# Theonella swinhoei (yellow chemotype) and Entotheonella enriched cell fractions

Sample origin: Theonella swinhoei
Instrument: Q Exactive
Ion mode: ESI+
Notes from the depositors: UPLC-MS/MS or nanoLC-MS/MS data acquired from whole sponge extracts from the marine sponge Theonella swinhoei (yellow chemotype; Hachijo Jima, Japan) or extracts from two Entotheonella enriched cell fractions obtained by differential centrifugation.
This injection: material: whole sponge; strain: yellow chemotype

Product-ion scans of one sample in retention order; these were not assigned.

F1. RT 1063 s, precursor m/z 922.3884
DOMINANT, above 30% of base peak | 72.045,195.084,429.233
INTERMEDIATE, 10-30% | 88.022,266.121,389.160,416.147,430.236
MINOR, below 10% | 139.021,193.068,358.148,358.196,417.154

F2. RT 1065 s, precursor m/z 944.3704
DOMINANT, above 30% of base peak | 411.142,484.173
INTERMEDIATE, 10-30% | 412.146,413.140,483.187,485.176
MINOR, below 10% | 468.163,486.171

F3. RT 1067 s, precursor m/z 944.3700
DOMINANT, above 30% of base peak | 411.142,484.172
INTERMEDIATE, 10-30% | 412.145,483.187,485.176
MINOR, below 10% | 413.141,452.169

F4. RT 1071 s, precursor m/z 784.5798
DOMINANT, above 30% of base peak | 199.169
INTERMEDIATE, 10-30% | 171.138,200.173
MINOR, below 10% | 227.201

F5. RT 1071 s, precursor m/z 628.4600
DOMINANT, above 30% of base peak | 227.201
INTERMEDIATE, 10-30% | 103.076,228.204
MINOR, below 10% | 91.058,223.064,285.010,299.062,355.070

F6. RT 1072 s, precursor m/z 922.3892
DOMINANT, above 30% of base peak | 72.045,195.084,429.233
INTERMEDIATE, 10-30% | 88.022,266.121,389.161,430.236
MINOR, below 10% | 139.021,193.068,196.088,358.147,358.195,390.164,416.146,417.154

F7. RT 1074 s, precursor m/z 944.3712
DOMINANT, above 30% of base peak | 411.142,412.145,483.187,484.173
INTERMEDIATE, 10-30% | 413.139,485.175
MINOR, below 10% | 468.163,486.173

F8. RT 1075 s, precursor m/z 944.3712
DOMINANT, above 30% of base peak | 411.142,483.187,484.173
INTERMEDIATE, 10-30% | 72.045,412.146,485.176
MINOR, below 10% | 413.141,452.170

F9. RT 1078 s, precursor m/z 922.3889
DOMINANT, above 30% of base peak | 72.045,195.084,429.233
INTERMEDIATE, 10-30% | 88.022,430.235
MINOR, below 10% | 73.048,139.021,193.068,196.088,266.121,358.147,358.195,389.160,416.147,417.152,431.230

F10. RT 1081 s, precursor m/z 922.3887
DOMINANT, above 30% of base peak | 72.045,195.084,429.233
INTERMEDIATE, 10-30% | 88.022,266.121,389.160,430.236
MINOR, below 10% | 139.021,193.068,358.146,358.195,416.148,417.153

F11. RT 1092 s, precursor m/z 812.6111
DOMINANT, above 30% of base peak | 171.138,255.232
INTERMEDIATE, 10-30% | 172.141,256.235
MINOR, below 10% | 57.071,59.050,89.060

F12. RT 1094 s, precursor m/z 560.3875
DOMINANT, above 30% of base peak | 347.141,403.203
INTERMEDIATE, 10-30% | 291.078,348.144,404.207,459.266
MINOR, below 10% | 57.071

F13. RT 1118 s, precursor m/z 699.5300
DOMINANT, above 30% of base peak | 171.138,172.141,227.200,228.204
MINOR, below 10% | 229.206

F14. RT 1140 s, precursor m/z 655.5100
DOMINANT, above 30% of base peak | 171.138,172.141,227.200,228.204
MINOR, below 10% | 173.144,229.206

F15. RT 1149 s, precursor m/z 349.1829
DOMINANT, above 30% of base peak | 185.063
INTERMEDIATE, 10-30% | 143.053,186.067,349.183
MINOR, below 10% | 187.058

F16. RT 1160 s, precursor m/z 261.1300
DOMINANT, above 30% of base peak | 261.131
MINOR, below 10% | 58.066,189.091,259.115

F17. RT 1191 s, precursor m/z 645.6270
DOMINANT, above 30% of base peak | 334.308,643.467
INTERMEDIATE, 10-30% | 59.050,261.221,335.311
MINOR, below 10% | 71.086,312.328

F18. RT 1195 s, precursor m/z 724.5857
DOMINANT, above 30% of base peak | 189.016,301.141,413.266
INTERMEDIATE, 10-30% | 171.005,302.145,414.270
MINOR, below 10% | 59.050,227.201,685.434

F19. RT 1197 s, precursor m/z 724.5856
DOMINANT, above 30% of base peak | 189.016,301.141,413.266,414.269
INTERMEDIATE, 10-30% | 171.005,302.145
MINOR, below 10% | 415.272,685.435

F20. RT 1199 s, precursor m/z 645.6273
DOMINANT, above 30% of base peak | 334.308,643.467
INTERMEDIATE, 10-30% | 59.050,261.221,335.311
MINOR, below 10% | 71.086,312.326

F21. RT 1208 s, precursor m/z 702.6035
DOMINANT, above 30% of base peak | 149.023,312.326
INTERMEDIATE, 10-30% | 313.329
MINOR, below 10% | 71.086

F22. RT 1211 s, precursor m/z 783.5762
DOMINANT, above 30% of base peak | 393.298,413.266
INTERMEDIATE, 10-30% | 189.016,281.172,301.141,312.326,394.301,414.269
MINOR, below 10% | 59.050,171.006,302.145,313.330,361.193,395.303

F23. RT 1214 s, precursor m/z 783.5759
DOMINANT, above 30% of base peak | 393.297,413.266
INTERMEDIATE, 10-30% | 281.172,301.141,394.301,414.269
MINOR, below 10% | 171.005,189.016,302.144,312.326

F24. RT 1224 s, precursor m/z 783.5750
DOMINANT, above 30% of base peak | 393.297,413.266
INTERMEDIATE, 10-30% | 281.172,301.141,394.301,414.269
MINOR, below 10% | 171.005,189.016,302.144,395.303

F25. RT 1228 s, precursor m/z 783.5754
DOMINANT, above 30% of base peak | 393.297,413.266
INTERMEDIATE, 10-30% | 301.141,394.301,414.270
MINOR, below 10% | 171.006,184.073,189.016,281.172

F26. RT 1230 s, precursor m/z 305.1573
DOMINANT, above 30% of base peak | 305.157
INTERMEDIATE, 10-30% | 57.071,71.086,219.990,238.001
MINOR, below 10% | 149.024,153.008,196.974,198.970,214.985,216.980,220.994,221.986,239.004,239.996,261.017,262.022

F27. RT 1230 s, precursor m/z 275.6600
DOMINANT, above 30% of base peak | 57.071,71.086
INTERMEDIATE, 10-30% | 193.001,202.985,220.996,239.006,244.011,246.006
MINOR, below 10% | 72.090,131.000,155.037,158.995,174.990,177.006,185.047,203.058,204.981,211.011,213.941,222.991,241.001,262.022

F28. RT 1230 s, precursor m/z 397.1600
DOMINANT, above 30% of base peak | 131.000,155.037,157.032,158.995,174.990,177.006,185.047,193.001,194.996,201.042,202.985,203.058,211.011,220.996,222.991,239.006
INTERMEDIATE, 10-30% | 71.086,179.001,204.981,213.007,241.001,244.012

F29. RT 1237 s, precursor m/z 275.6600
DOMINANT, above 30% of base peak | 57.071,71.086,213.941
INTERMEDIATE, 10-30% | 202.985,220.996,222.991,239.005,241.001,244.012,246.007
MINOR, below 10% | 58.074,149.012,155.037,193.001,204.980,211.011,217.998,229.928,231.951,235.168,236.957,242.010

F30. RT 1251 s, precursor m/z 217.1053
DOMINANT, above 30% of base peak | 151.940,153.937,217.105
INTERMEDIATE, 10-30% | 133.930,149.012,169.951,171.947
MINOR, below 10% | 84.960,87.045,130.032,131.001,135.926,150.941,150.966,152.964,167.023,172.953,174.128,174.956,176.953,177.006,190.963

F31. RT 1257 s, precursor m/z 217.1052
DOMINANT, above 30% of base peak | 151.940,153.937,217.105
INTERMEDIATE, 10-30% | 133.930,149.012,167.023,169.951,171.948,172.952
MINOR, below 10% | 84.960,131.001,135.926,149.940,150.941,150.966,152.964,154.941,174.956,176.953,177.007,190.963,195.017

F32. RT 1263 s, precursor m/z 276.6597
DOMINANT, above 30% of base peak | 149.023
INTERMEDIATE, 10-30% | 57.071,71.086,213.923,241.002
MINOR, below 10% | 87.045,99.988,117.998,193.997,212.008,213.941,222.992,235.170

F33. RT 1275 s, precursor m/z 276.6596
DOMINANT, above 30% of base peak | 149.023
INTERMEDIATE, 10-30% | 57.071,71.086,213.923,241.001
MINOR, below 10% | 99.987,117.998,167.023,193.997,211.940,212.008,222.991,231.933,235.170
